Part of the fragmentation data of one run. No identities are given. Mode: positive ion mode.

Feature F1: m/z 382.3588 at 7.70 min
#1 (143.144 15)
#2 (145.053 31)
#3 (150.959 29)
#4 (159.115 11)
#5 (197.240 10)
#6 (209.059 17)
#7 (217.181 11)
#8 (227.169 23)
#9 (232.147 49)
#10 (238.928 27)
#11 (250.209 13)
#12 (251.272 15)
#13 (253.053 14)
#14 (254.147 14)
#15 (264.178 30)
#16 (272.982 21)
#17 (282.896 17)
#18 (284.004 34)
#19 (289.115 12)
#20 (303.087 18)
#21 (307.061 45)
#22 (311.028 24)
#23 (321.156 52)
#24 (335.141 36)
#25 (337.147 11)
#26 (338.985 22)
#27 (341.678 24)
#28 (347.178 14)
#29 (348.366 13)
#30 (355.178 10)
#31 (363.007 100)
#32 (363.679 17)
#33 (364.097 37)
#34 (365.174 45)
#35 (366.334 9)
#36 (370.334 23)

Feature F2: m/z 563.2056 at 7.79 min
#1 (519.042 6)
#2 (544.122 6)
#3 (545.054 100)
#4 (546.016 38)
#5 (547.027 12)

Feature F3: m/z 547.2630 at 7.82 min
#1 (205.082 14)
#2 (261.121 32)
#3 (277.162 18)
#4 (301.022 14)
#5 (305.098 37)
#6 (313.107 15)
#7 (337.202 15)
#8 (345.150 15)
#9 (359.127 14)
#10 (375.134 16)
#11 (389.131 38)
#12 (401.147 24)
#13 (425.209 15)
#14 (439.078 14)
#15 (443.174 57)
#16 (449.233 17)
#17 (459.165 100)
#18 (460.985 33)
#19 (485.168 22)
#20 (487.258 19)
#21 (489.739 17)
#22 (500.236 31)
#23 (502.200 20)
#24 (503.213 26)
#25 (504.219 15)
#26 (510.194 17)
#27 (511.283 23)
#28 (517.218 25)
#29 (519.002 29)
#30 (524.308 19)
#31 (528.269 71)
#32 (528.985 29)
#33 (529.208 41)
#34 (530.140 17)
#35 (531.102 22)
#36 (537.274 16)

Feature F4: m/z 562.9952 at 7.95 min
#1 (267.043 10)
#2 (275.953 37)
#3 (378.001 12)
#4 (405.082 20)
#5 (465.055 10)
#6 (474.014 13)
#7 (477.199 11)
#8 (488.134 13)
#9 (497.814 11)
#10 (499.195 18)
#11 (501.051 31)
#12 (502.030 19)
#13 (503.108 54)
#14 (504.040 45)
#15 (515.018 12)
#16 (516.082 16)
#17 (517.076 17)
#18 (518.069 31)
#19 (519.053 86)
#20 (520.097 33)
#21 (521.090 16)
#22 (526.070 9)
#23 (527.055 14)
#24 (528.004 11)
#25 (529.256 12)
#26 (531.098 18)
#27 (533.075 15)
#28 (533.797 12)
#29 (536.135 13)
#30 (543.053 94)
#31 (543.302 10)
#32 (544.105 42)
#33 (545.022 100)
#34 (546.020 54)
#35 (547.181 33)
#36 (561.227 12)

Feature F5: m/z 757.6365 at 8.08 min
#1 (344.178 9)
#2 (359.178 5)
#3 (364.231 7)
#4 (381.358 5)
#5 (382.193 84)
#6 (383.173 10)
#7 (398.134 8)
#8 (469.147 7)
#9 (512.100 6)
#10 (526.198 6)
#11 (621.992 6)
#12 (631.767 6)
#13 (652.303 5)
#14 (666.302 5)
#15 (670.018 6)
#16 (670.330 5)
#17 (671.343 5)
#18 (696.272 6)
#19 (709.004 6)
#20 (709.286 12)
#21 (710.189 15)
#22 (711.282 17)
#23 (712.099 5)
#24 (719.320 4)
#25 (721.474 5)
#26 (722.266 5)
#27 (725.898 5)
#28 (727.256 33)
#29 (728.348 11)
#30 (729.240 7)
#31 (737.322 5)
#32 (738.247 11)
#33 (738.430 5)
#34 (739.278 100)
#35 (740.294 48)
#36 (741.303 18)

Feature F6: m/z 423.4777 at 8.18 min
#1 (166.085 8)
#2 (194.947 15)
#3 (243.104 8)
#4 (258.969 10)
#5 (265.069 22)
#6 (273.161 11)
#7 (277.008 16)
#8 (293.142 14)
#9 (295.193 88)
#10 (296.069 11)
#11 (297.044 9)
#12 (307.131 12)
#13 (308.189 13)
#14 (309.225 13)
#15 (325.150 8)
#16 (335.237 12)
#17 (345.405 18)
#18 (351.116 69)
#19 (352.164 12)
#20 (353.086 12)
#21 (361.198 15)
#22 (369.152 100)
#23 (376.147 10)
#24 (379.218 12)
#25 (387.170 18)
#26 (393.303 9)
#27 (397.304 9)
#28 (398.084 9)
#29 (401.685 10)
#30 (403.053 9)
#31 (404.130 27)
#32 (405.235 46)
#33 (405.482 10)
#34 (406.179 23)
#35 (407.104 9)
#36 (407.312 11)

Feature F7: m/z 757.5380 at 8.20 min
#1 (305.978 38)
#2 (367.104 27)
#3 (382.094 29)
#4 (399.018 26)
#5 (477.311 29)
#6 (482.257 28)
#7 (518.170 26)
#8 (521.373 27)
#9 (531.474 30)
#10 (572.160 28)
#11 (588.217 53)
#12 (629.282 34)
#13 (636.631 36)
#14 (641.087 26)
#15 (651.074 30)
#16 (655.182 26)
#17 (681.882 29)
#18 (684.240 38)
#19 (694.223 49)
#20 (695.174 48)
#21 (698.216 26)
#22 (701.338 33)
#23 (711.208 80)
#24 (712.001 25)
#25 (722.289 31)
#26 (726.355 29)
#27 (727.211 52)
#28 (733.804 33)
#29 (737.349 84)
#30 (738.085 78)
#31 (738.379 34)
#32 (739.103 45)
#33 (739.315 100)
#34 (739.719 25)
#35 (740.097 79)
#36 (740.348 33)

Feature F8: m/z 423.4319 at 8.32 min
#1 (146.999 9)
#2 (171.029 14)
#3 (189.022 10)
#4 (215.232 10)
#5 (225.056 9)
#6 (235.074 9)
#7 (243.132 11)
#8 (247.141 11)
#9 (251.104 11)
#10 (261.087 23)
#11 (265.233 8)
#12 (277.165 11)
#13 (285.137 10)
#14 (289.111 13)
#15 (295.120 11)
#16 (323.113 11)
#17 (324.402 13)
#18 (325.199 10)
#19 (327.016 22)
#20 (331.254 13)
#21 (333.204 9)
#22 (339.069 19)
#23 (341.149 10)
#24 (342.239 9)
#25 (352.053 11)
#26 (363.234 17)
#27 (364.237 8)
#28 (377.304 17)
#29 (378.130 15)
#30 (387.204 22)
#31 (389.202 15)
#32 (395.263 34)
#33 (404.165 14)
#34 (405.268 100)
#35 (406.250 43)
#36 (407.209 44)

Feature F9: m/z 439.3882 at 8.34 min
#1 (175.112 7)
#2 (199.078 6)
#3 (207.059 4)
#4 (208.009 5)
#5 (234.053 8)
#6 (253.152 4)
#7 (259.011 7)
#8 (264.087 8)
#9 (289.003 5)
#10 (296.178 6)
#11 (299.079 4)
#12 (303.108 6)
#13 (309.088 6)
#14 (310.141 5)
#15 (312.119 6)
#16 (314.172 7)
#17 (324.120 9)
#18 (339.184 6)
#19 (340.088 7)
#20 (342.157 8)
#21 (351.162 7)
#22 (354.112 9)
#23 (357.238 5)
#24 (390.181 8)
#25 (393.234 6)
#26 (394.268 7)
#27 (395.181 4)
#28 (402.181 11)
#29 (403.216 14)
#30 (405.310 4)
#31 (408.198 7)
#32 (420.178 100)
#33 (421.180 49)
#34 (422.177 24)
#35 (423.143 5)
#36 (430.487 5)

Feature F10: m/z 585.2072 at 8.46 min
#1 (307.088 5)
#2 (353.100 9)
#3 (398.296 4)
#4 (478.178 4)
#5 (479.226 5)
#6 (493.113 4)
#7 (511.105 4)
#8 (515.018 29)
#9 (525.095 4)
#10 (525.962 7)
#11 (527.011 8)
#12 (529.082 7)
#13 (530.157 4)
#14 (539.062 8)
#15 (541.102 12)
#16 (541.995 13)
#17 (542.897 7)
#18 (549.117 5)
#19 (553.087 6)
#20 (556.095 8)
#21 (557.081 100)
#22 (558.088 26)
#23 (559.108 7)
#24 (566.044 7)
#25 (566.293 5)
#26 (567.048 63)
#27 (568.031 20)
#28 (568.440 5)
#29 (569.210 7)

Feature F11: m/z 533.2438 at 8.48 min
#1 (229.074 17)
#2 (234.178 6)
#3 (271.099 17)
#4 (307.140 7)
#5 (347.031 29)
#6 (349.047 6)
#7 (352.060 6)
#8 (362.053 6)
#9 (363.154 7)
#10 (392.209 6)
#11 (397.198 7)
#12 (447.289 8)
#13 (471.060 9)
#14 (473.139 8)
#15 (478.045 6)
#16 (484.228 24)
#17 (485.291 17)
#18 (488.234 6)
#19 (489.276 9)
#20 (497.182 6)
#21 (498.215 9)
#22 (500.237 37)
#23 (501.312 18)
#24 (502.199 9)
#25 (503.226 8)
#26 (503.934 6)
#27 (507.140 8)
#28 (513.158 10)
#29 (514.174 100)
#30 (514.495 10)
#31 (515.219 63)
#32 (515.991 16)
#33 (516.254 28)
#34 (516.583 7)
#35 (517.279 6)
#36 (522.491 6)

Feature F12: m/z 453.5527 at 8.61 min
#1 (171.097 17)
#2 (177.019 16)
#3 (180.180 16)
#4 (183.116 28)
#5 (277.105 22)
#6 (302.269 30)
#7 (313.115 20)
#8 (331.272 18)
#9 (337.119 17)
#10 (354.193 17)
#11 (355.017 17)
#12 (376.022 18)
#13 (379.201 18)
#14 (381.224 19)
#15 (382.346 17)
#16 (383.061 55)
#17 (384.098 29)
#18 (394.277 30)
#19 (395.329 18)
#20 (408.243 26)
#21 (409.117 16)
#22 (410.210 21)
#23 (413.070 24)
#24 (415.131 23)
#25 (417.242 25)
#26 (421.197 23)
#27 (429.029 16)
#28 (431.224 25)
#29 (432.219 23)
#30 (433.190 100)
#31 (435.156 79)
#32 (435.325 16)
#33 (437.214 16)
#34 (443.172 22)
#35 (446.164 78)
#36 (447.182 43)

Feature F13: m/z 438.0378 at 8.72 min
#1 (208.032 8)
#2 (234.012 9)
#3 (253.167 5)
#4 (264.022 7)
#5 (274.124 4)
#6 (283.232 5)
#7 (303.094 6)
#8 (324.145 7)
#9 (390.235 6)
#10 (391.172 4)
#11 (402.196 13)
#12 (403.217 4)
#13 (408.250 11)
#14 (420.189 100)
#15 (421.182 28)

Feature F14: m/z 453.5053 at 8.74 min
#1 (203.921 15)
#2 (209.065 17)
#3 (219.016 12)
#4 (247.962 12)
#5 (267.991 12)
#6 (269.055 15)
#7 (282.052 13)
#8 (320.051 26)
#9 (323.092 18)
#10 (334.138 12)
#11 (337.229 15)
#12 (341.129 50)
#13 (353.008 16)
#14 (360.101 19)
#15 (361.172 15)
#16 (365.362 17)
#17 (369.961 12)
#18 (373.116 27)
#19 (384.175 15)
#20 (393.022 12)
#21 (394.206 23)
#22 (395.244 17)
#23 (396.173 13)
#24 (406.210 15)
#25 (407.997 14)
#26 (411.212 26)
#27 (414.033 13)
#28 (416.111 76)
#29 (419.156 19)
#30 (420.133 18)
#31 (433.932 17)
#32 (434.252 100)
#33 (435.180 55)
#34 (436.251 44)
#35 (437.217 48)
#36 (445.525 18)

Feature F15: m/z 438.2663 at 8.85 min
#1 (175.053 6)
#2 (190.002 6)
#3 (207.916 10)
#4 (221.147 8)
#5 (234.027 18)
#6 (248.075 7)
#7 (254.089 7)
#8 (265.037 9)
#9 (272.121 6)
#10 (277.022 8)
#11 (283.128 13)
#12 (289.104 6)
#13 (297.097 7)
#14 (303.130 42)
#15 (305.059 8)
#16 (309.028 7)
#17 (312.003 6)
#18 (324.141 17)
#19 (337.197 6)
#20 (343.140 6)
#21 (365.132 6)
#22 (371.212 8)
#23 (377.230 6)
#24 (379.118 7)
#25 (385.096 8)
#26 (393.231 7)
#27 (394.258 10)
#28 (401.159 8)
#29 (403.245 25)
#30 (407.192 11)
#31 (408.133 6)
#32 (409.119 11)
#33 (418.279 8)
#34 (419.235 43)
#35 (420.202 100)
#36 (421.213 53)

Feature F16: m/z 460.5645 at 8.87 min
#1 (140.137 9)
#2 (165.192 10)
#3 (168.041 9)
#4 (173.007 12)
#5 (175.129 33)
#6 (230.003 11)
#7 (286.128 34)
#8 (287.034 10)
#9 (291.161 9)
#10 (319.136 13)
#11 (322.074 13)
#12 (342.061 9)
#13 (344.277 12)
#14 (348.128 11)
#15 (349.081 12)
#16 (350.166 10)
#17 (360.189 14)
#18 (370.210 23)
#19 (384.185 30)
#20 (402.271 16)
#21 (405.176 10)
#22 (408.171 10)
#23 (415.163 21)
#24 (416.222 9)
#25 (423.240 12)
#26 (423.486 11)
#27 (424.176 10)
#28 (425.248 19)
#29 (426.269 57)
#30 (427.323 15)
#31 (428.204 18)
#32 (441.188 75)
#33 (442.251 100)
#34 (443.262 91)
#35 (444.277 63)
#36 (450.023 9)

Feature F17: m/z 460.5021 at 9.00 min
#1 (426.298 100)
#2 (427.271 35)
#3 (428.266 6)
#4 (441.202 9)
#5 (442.239 7)
#6 (443.267 14)
#7 (444.276 5)

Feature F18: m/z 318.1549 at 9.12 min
#1 (120.158 10)
#2 (122.991 12)
#3 (126.047 5)
#4 (196.053 9)
#5 (218.116 4)
#6 (218.972 7)
#7 (246.272 6)
#8 (255.119 10)
#9 (272.178 4)
#10 (280.093 7)
#11 (280.250 8)
#12 (282.353 40)
#13 (283.251 5)
#14 (298.171 31)
#15 (300.289 100)
#16 (301.229 21)

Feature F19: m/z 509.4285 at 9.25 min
#1 (150.044 100)
#2 (175.069 8)
#3 (270.085 8)
#4 (275.952 10)
#5 (307.212 7)
#6 (342.107 10)
#7 (357.117 12)
#8 (359.991 8)
#9 (364.092 7)
#10 (365.116 7)
#11 (370.713 8)
#12 (382.168 13)
#13 (398.119 7)
#14 (405.393 6)
#15 (409.145 6)
#16 (410.093 8)
#17 (428.102 7)
#18 (429.291 10)
#19 (431.237 7)
#20 (439.110 7)
#21 (444.023 6)
#22 (447.174 7)
#23 (448.213 7)
#24 (451.103 10)
#25 (456.837 9)
#26 (478.229 8)
#27 (480.349 7)
#28 (481.195 7)
#29 (490.200 18)
#30 (491.138 40)
#31 (492.167 22)
#32 (493.277 16)
#33 (493.925 9)
#34 (499.022 6)
#35 (501.198 10)
#36 (502.241 9)

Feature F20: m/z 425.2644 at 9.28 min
#1 (171.100 13)
#2 (172.962 8)
#3 (175.105 6)
#4 (225.074 9)
#5 (227.095 6)
#6 (243.244 6)
#7 (249.104 7)
#8 (265.208 8)
#9 (275.105 6)
#10 (277.121 8)
#11 (295.173 6)
#12 (299.224 6)
#13 (301.134 5)
#14 (307.153 7)
#15 (319.199 15)
#16 (320.132 6)
#17 (336.935 6)
#18 (337.234 15)
#19 (341.176 6)
#20 (347.264 9)
#21 (355.115 7)
#22 (361.250 9)
#23 (363.173 13)
#24 (371.271 12)
#25 (377.288 6)
#26 (379.169 8)
#27 (380.372 8)
#28 (381.300 7)
#29 (387.257 8)
#30 (389.231 100)
#31 (390.244 22)
#32 (397.164 6)
#33 (405.294 16)
#34 (406.305 25)
#35 (407.287 88)
#36 (408.256 36)

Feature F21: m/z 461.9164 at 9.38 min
#1 (175.157 14)
#2 (258.038 5)
#3 (288.073 5)
#4 (332.201 7)
#5 (342.147 54)
#6 (343.167 13)
#7 (360.149 80)
#8 (361.151 14)
#9 (374.161 6)
#10 (384.125 13)
#11 (402.202 15)
#12 (408.176 8)
#13 (414.192 8)
#14 (415.243 6)
#15 (425.261 4)
#16 (426.222 20)
#17 (427.121 8)
#18 (443.212 7)
#19 (444.174 100)
#20 (445.168 22)

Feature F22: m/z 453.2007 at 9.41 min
#1 (175.107 63)
#2 (176.047 9)
#3 (179.011 8)
#4 (263.022 5)
#5 (278.115 5)
#6 (284.240 8)
#7 (299.960 5)
#8 (307.147 5)
#9 (327.226 6)
#10 (328.243 6)
#11 (335.107 5)
#12 (346.177 5)
#13 (347.132 8)
#14 (353.209 5)
#15 (353.363 5)
#16 (354.184 5)
#17 (373.212 5)
#18 (375.226 8)
#19 (382.105 13)
#20 (394.148 100)
#21 (396.328 5)
#22 (403.111 6)
#23 (407.046 7)
#24 (407.319 6)
#25 (411.070 5)
#26 (426.135 6)
#27 (429.959 10)
#28 (430.833 5)
#29 (431.204 6)
#30 (431.689 5)
#31 (433.165 9)
#32 (434.257 16)
#33 (435.206 16)
#34 (436.172 22)
#35 (437.292 15)
#36 (444.678 7)

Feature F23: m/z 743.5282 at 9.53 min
#1 (339.051 6)
#2 (366.258 6)
#3 (367.061 5)
#4 (395.035 12)
#5 (420.102 5)
#6 (435.269 8)
#7 (483.132 7)
#8 (509.180 8)
#9 (511.183 7)
#10 (513.199 5)
#11 (514.157 6)
#12 (525.220 10)
#13 (537.125 5)
#14 (538.165 7)
#15 (539.176 33)
#16 (540.226 13)
#17 (541.223 5)
#18 (547.116 5)
#19 (551.151 9)
#20 (553.297 8)
#21 (565.143 7)
#22 (567.085 10)
#23 (568.109 7)
#24 (569.177 67)
#25 (570.246 8)
#26 (581.166 7)
#27 (620.242 10)
#28 (621.107 6)
#29 (683.252 10)
#30 (684.196 10)
#31 (695.351 15)
#32 (701.116 5)
#33 (713.333 100)
#34 (714.335 32)
#35 (715.343 12)
#36 (725.260 16)

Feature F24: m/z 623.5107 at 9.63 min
#1 (369.106 44)
#2 (370.057 4)
#3 (423.156 100)
#4 (424.242 16)
#5 (425.741 5)
#6 (427.991 5)
#7 (439.116 7)
#8 (441.134 16)
#9 (469.053 5)
#10 (477.283 50)
#11 (478.133 5)
#12 (495.175 36)
#13 (496.253 7)
#14 (551.240 49)
#15 (552.158 16)
#16 (569.190 72)
#17 (570.038 10)
#18 (572.084 5)
#19 (589.040 10)
#20 (590.490 4)
#21 (607.005 8)

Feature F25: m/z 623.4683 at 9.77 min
#1 (347.066 25)
#2 (349.102 84)
#3 (351.025 26)
#4 (353.059 27)
#5 (369.162 38)
#6 (423.152 72)
#7 (424.201 32)
#8 (469.098 51)
#9 (477.315 38)
#10 (478.072 27)
#11 (478.409 29)
#12 (495.194 47)
#13 (496.202 31)
#14 (499.338 26)
#15 (512.239 39)
#16 (527.063 26)
#17 (537.114 27)
#18 (551.121 41)
#19 (560.291 26)
#20 (563.031 42)
#21 (569.051 30)
#22 (570.093 26)
#23 (574.961 26)
#24 (576.846 26)
#25 (579.168 27)
#26 (581.044 100)
#27 (587.079 28)
#28 (590.912 27)
#29 (591.266 49)
#30 (595.014 61)
#31 (604.383 93)
#32 (605.031 41)
#33 (605.232 56)
#34 (606.140 81)
#35 (606.507 31)
#36 (607.254 38)

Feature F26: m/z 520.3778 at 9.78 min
#1 (184.068 23)
#2 (502.277 100)
#3 (503.261 26)

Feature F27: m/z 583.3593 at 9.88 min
#1 (523.065 8)
#2 (526.048 4)
#3 (541.054 100)
#4 (542.031 33)
#5 (543.030 7)
#6 (550.019 4)
#7 (565.033 60)
#8 (566.050 18)
#9 (567.040 5)

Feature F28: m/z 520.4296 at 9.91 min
#1 (178.049 5)
#2 (184.011 17)
#3 (337.033 5)
#4 (349.000 5)
#5 (356.396 7)
#6 (360.121 9)
#7 (365.152 8)
#8 (389.928 4)
#9 (403.316 7)
#10 (416.272 29)
#11 (417.270 6)
#12 (431.309 8)
#13 (432.254 56)
#14 (433.280 18)
#15 (457.079 5)
#16 (460.245 10)
#17 (462.174 6)
#18 (463.246 7)
#19 (474.199 9)
#20 (475.238 12)
#21 (479.952 5)
#22 (483.194 10)
#23 (484.191 19)
#24 (485.137 5)
#25 (487.146 9)
#26 (489.144 5)
#27 (489.332 5)
#28 (501.266 21)
#29 (502.293 100)
#30 (503.175 46)
#31 (503.343 5)
#32 (504.079 10)
#33 (504.302 9)
#34 (507.275 8)
#35 (512.829 4)

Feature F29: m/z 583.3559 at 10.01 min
#1 (523.029 9)
#2 (541.057 100)
#3 (542.065 35)
#4 (542.997 5)
#5 (549.973 4)
#6 (565.016 68)
#7 (566.018 27)
#8 (567.024 8)

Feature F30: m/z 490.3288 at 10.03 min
#1 (292.116 4)
#2 (436.296 19)
#3 (437.280 5)
#4 (454.297 83)
#5 (455.264 28)
#6 (456.306 5)
#7 (472.272 100)
#8 (473.258 30)

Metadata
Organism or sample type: Fungi
Mass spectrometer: amaZon X
Preparation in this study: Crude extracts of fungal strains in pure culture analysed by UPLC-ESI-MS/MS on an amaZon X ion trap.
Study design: Crude extracts of many fungal strains isolated from plant root endosphere were profiled by UPLC-ESI-MS/MS for chemotaxonomy. Each run is a different strain in pure culture.
Sample: method: UPLC-ESI-MS/MS, amaZon X; material: crude extract of pure fungal culture; setting: root endosphere isolate
Project: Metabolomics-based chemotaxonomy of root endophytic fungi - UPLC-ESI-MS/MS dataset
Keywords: Endophytes, Fungi
